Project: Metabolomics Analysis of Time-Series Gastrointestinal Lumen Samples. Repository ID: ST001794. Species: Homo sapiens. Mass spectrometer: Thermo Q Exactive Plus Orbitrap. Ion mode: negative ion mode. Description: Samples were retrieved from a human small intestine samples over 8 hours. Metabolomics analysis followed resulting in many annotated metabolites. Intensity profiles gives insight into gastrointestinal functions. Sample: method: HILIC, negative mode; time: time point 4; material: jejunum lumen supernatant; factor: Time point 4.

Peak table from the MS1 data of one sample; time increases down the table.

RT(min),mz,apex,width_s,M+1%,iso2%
6.13,85.028,8.5e4,11,-,-
6.14,71.012,1.4e5,25,-,-
6.16,151.060,4.7e5,4,6,-
6.16,187.037,2.5e5,5,-,-
6.16,159.028,1.2e5,6,-,-
6.16,443.154,2.3e5,2,21,-
6.16,197.065,1.6e5,4,-,-
6.16,161.044,1.0e5,42,-,-
6.16,189.034,8.4e4,5,-,-
6.17,243.050,1.2e5,5,15,-
6.17,165.018,8.4e4,34,-,-
6.18,132.866,6.0e5,3,-,-
6.18,187.940,3.9e5,36,-,-
6.18,623.160,2.1e5,2,31,-
6.18,101.023,1.1e5,4,-,-
6.18,421.187,9.1e4,2,22,-
6.18,480.295,1.4e5,3,25,-
6.18,363.164,1.2e5,3,57,-
6.19,528.262,4.7e5,3,30,6
6.19,149.044,2.4e5,7,-,-
6.19,495.295,1.4e5,2,29,-
6.20,185.021,4.0e5,7,6,30
6.20,61.987,2.8e5,6,-,-
6.20,279.147,2.4e5,4,14,33
6.20,195.050,2.3e5,7,-,-
6.20,129.018,2.1e5,11,-,-
6.20,337.092,2.0e5,6,19,-
6.20,435.197,1.8e5,3,20,-
6.20,487.349,1.2e5,2,28,-
6.20,131.033,1.1e5,11,-,-
6.20,113.023,1.0e5,12,-,-
6.20,311.158,9.3e4,3,-,-
6.21,149.044,2.9e5,1,6,-
6.21,447.149,2.4e5,2,22,-
6.21,191.018,2.3e5,16,-,-
6.21,140.984,1.1e5,14,-,-
6.22,116.074,3.7e5,1,-,-
6.22,328.161,3.5e5,2,43,-
6.23,433.244,2.3e5,2,-,-
6.23,232.930,1.2e5,35,-,-
6.23,532.288,1.2e5,2,-,-
6.23,527.295,9.4e4,2,-,-
6.23,692.411,8.5e4,1,-,-
6.24,465.272,4.2e5,3,-,-
6.24,500.277,2.2e5,3,21,-
6.24,565.227,1.2e5,2,-,-
6.25,465.491,3.4e5,3,-,-
6.25,116.328,4.7e5,3,-,-
6.25,116.576,1.5e5,3,-,-
6.25,605.227,1.1e5,2,-,-
6.25,564.226,2.3e5,3,-,-
6.26,461.552,2.2e5,3,-,-
6.26,467.072,2.1e5,3,-,-
6.28,287.611,2.3e5,2,-,-
6.28,514.081,3.5e5,1,-,-
6.28,128.824,2.5e5,2,-,-
6.28,262.619,2.1e5,1,-,-
6.28,526.247,2.0e5,2,-,-
6.28,122.085,1.8e5,1,-,-
6.29,128.821,5.3e5,2,-,-
6.29,129.072,1.1e5,2,-,-
6.30,65.013,2.0e5,10,-,-
6.30,582.270,8.5e4,3,-,-
6.30,496.272,1.5e5,2,-,-
6.30,464.350,1.2e5,2,-,-
6.30,515.064,1.2e5,1,-,-
6.30,132.866,4.6e5,2,-,-
6.30,446.289,1.5e5,2,-,-
6.32,160.840,6.1e5,2,-,-
6.32,162.838,5.2e5,2,-,-
6.32,164.835,1.6e5,2,-,-
6.32,169.832,1.6e5,2,-,-
6.32,195.810,1.3e5,1,-,-
6.32,167.835,1.3e5,2,-,-
6.32,171.830,8.5e4,2,-,-
6.32,197.807,1.7e5,2,-,-
6.33,532.288,1.1e5,9,30,-
6.33,273.037,3.3e5,3,9,37
6.33,237.060,2.2e5,3,-,-
6.33,161.008,1.5e5,3,-,-
6.33,288.619,8.5e4,2,46,-
6.34,61.987,1.3e5,3,-,-
6.35,512.267,3.7e5,2,28,-
6.36,516.287,1.7e5,2,-,-
6.36,140.984,9.0e4,5,-,-
6.36,184.079,1.6e5,3,-,-
6.36,195.809,1.2e5,2,-,-
6.36,316.166,1.1e5,3,10,-
6.36,132.065,1.1e5,3,-,-
6.37,132.866,5.7e5,2,-,-
6.37,257.818,1.6e5,3,-,-
6.37,255.821,1.6e5,2,-,-
6.37,197.807,1.5e5,2,-,-
6.37,531.261,1.1e5,2,21,-
6.37,667.344,1.0e5,2,40,-
6.38,129.018,3.7e5,2,-,-
6.38,550.244,1.3e5,4,-,-
6.38,437.237,8.5e4,3,18,-
6.38,462.285,4.3e5,3,29,-
6.39,425.275,1.9e5,3,21,-
